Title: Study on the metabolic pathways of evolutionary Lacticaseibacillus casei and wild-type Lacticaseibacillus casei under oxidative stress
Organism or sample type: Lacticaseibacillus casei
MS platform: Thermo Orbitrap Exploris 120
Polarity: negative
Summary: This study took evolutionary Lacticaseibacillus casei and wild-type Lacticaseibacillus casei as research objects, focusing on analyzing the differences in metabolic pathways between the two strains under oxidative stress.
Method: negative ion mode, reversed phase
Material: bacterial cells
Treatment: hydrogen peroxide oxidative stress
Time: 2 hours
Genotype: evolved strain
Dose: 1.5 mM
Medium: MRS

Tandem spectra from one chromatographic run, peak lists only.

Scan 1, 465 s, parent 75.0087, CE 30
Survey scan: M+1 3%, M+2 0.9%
strong (>30%): 75.0087
weak (<5%): 72.9931

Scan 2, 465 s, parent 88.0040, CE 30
strong (>30%): 43.0189 88.0042
medium (5-30%): 41.9985 44.0142 61.9769

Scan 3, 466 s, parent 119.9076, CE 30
strong (>30%): 119.9077
medium (5-30%): 59.0137
weak (<5%): 53.9515 54.9009

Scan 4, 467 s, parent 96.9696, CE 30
strong (>30%): 78.9590 96.9696

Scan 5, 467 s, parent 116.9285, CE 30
strong (>30%): 116.9285
weak (<5%): 73.0295 99.9258

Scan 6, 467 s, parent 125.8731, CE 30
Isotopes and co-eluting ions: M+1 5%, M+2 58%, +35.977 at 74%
strong (>30%): 125.8733
weak (<5%): 41.9957 41.9984 49.0228 82.0296 97.0293

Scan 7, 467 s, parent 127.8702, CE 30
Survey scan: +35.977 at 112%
strong (>30%): 127.8703
weak (<5%): 41.9475 41.9985 68.0823 83.0139 84.0458 85.0296 103.9880

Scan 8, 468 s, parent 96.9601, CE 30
strong (>30%): 78.9590 96.9601

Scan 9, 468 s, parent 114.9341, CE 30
strong (>30%): 114.9341
weak (<5%): 59.0138 71.0138 71.0501 86.0331 97.9316

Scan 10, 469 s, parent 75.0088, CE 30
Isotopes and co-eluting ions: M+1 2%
strong (>30%): 75.0087
weak (<5%): 72.9931

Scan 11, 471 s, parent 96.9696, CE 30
strong (>30%): 78.9590 96.9696

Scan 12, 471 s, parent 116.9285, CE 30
strong (>30%): 116.9285
weak (<5%): 73.0294 99.9257

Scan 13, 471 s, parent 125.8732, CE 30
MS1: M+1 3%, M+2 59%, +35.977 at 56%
strong (>30%): 125.8732
weak (<5%): 41.9985 54.0725 96.1352 98.0250

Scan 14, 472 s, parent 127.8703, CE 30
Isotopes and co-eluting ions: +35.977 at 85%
strong (>30%): 127.8703
weak (<5%): 41.9984 84.0454 85.0295 101.0227

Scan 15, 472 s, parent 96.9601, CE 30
strong (>30%): 96.9601
medium (5-30%): 78.9590

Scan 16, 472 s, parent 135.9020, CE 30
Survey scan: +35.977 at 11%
strong (>30%): 91.9121
medium (5-30%): 92.9048 92.9200 135.9037
weak (<5%): 57.9519 77.8768 108.0460 122.8937

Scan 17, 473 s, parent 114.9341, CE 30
strong (>30%): 114.9341
weak (<5%): 41.9985 59.0139 62.0884 71.0137 71.0502 97.9315 99.8841

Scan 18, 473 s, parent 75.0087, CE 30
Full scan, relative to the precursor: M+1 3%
strong (>30%): 75.0087
weak (<5%): 72.9930

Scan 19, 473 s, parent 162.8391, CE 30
strong (>30%): 162.8392
medium (5-30%): 91.0553 125.8738
weak (<5%): 44.9981 59.0135 73.0294 74.0329 119.0507 126.8738 127.8703

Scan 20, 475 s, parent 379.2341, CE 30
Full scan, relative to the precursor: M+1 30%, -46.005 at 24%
strong (>30%): 172.8636 246.8086 333.2293
medium (5-30%): 72.0116 76.8897 145.9310 263.8128 275.1543 280.2151 290.7997

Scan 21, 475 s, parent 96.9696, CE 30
strong (>30%): 78.9590 96.9695

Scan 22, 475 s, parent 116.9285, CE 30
strong (>30%): 116.9285
medium (5-30%): 73.0294
weak (<5%): 99.0092 99.9257

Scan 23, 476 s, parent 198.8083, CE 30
strong (>30%): 98.9567 126.9517 142.9465 154.9464 162.8392 164.8361 170.9416
medium (5-30%): 114.9515 124.9360 198.8086

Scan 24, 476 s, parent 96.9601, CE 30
strong (>30%): 96.9601
medium (5-30%): 78.9590

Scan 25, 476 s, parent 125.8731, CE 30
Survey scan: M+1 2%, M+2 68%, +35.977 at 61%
strong (>30%): 125.8732
weak (<5%): 56.0110 57.0032 97.0295

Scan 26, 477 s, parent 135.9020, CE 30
strong (>30%): 91.9121
medium (5-30%): 92.9198 135.9023
weak (<5%): 92.9049 106.8988

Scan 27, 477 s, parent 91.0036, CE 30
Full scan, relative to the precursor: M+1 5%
strong (>30%): 44.9982

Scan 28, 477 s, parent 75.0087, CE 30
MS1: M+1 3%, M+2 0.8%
strong (>30%): 75.0087
weak (<5%): 72.9931

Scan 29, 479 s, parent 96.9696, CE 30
strong (>30%): 78.9590 96.9694

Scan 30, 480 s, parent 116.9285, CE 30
strong (>30%): 116.9284
medium (5-30%): 73.0294
weak (<5%): 99.0088 99.9257

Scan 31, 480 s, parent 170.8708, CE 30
strong (>30%): 65.7663 106.7262 109.0357 163.2556
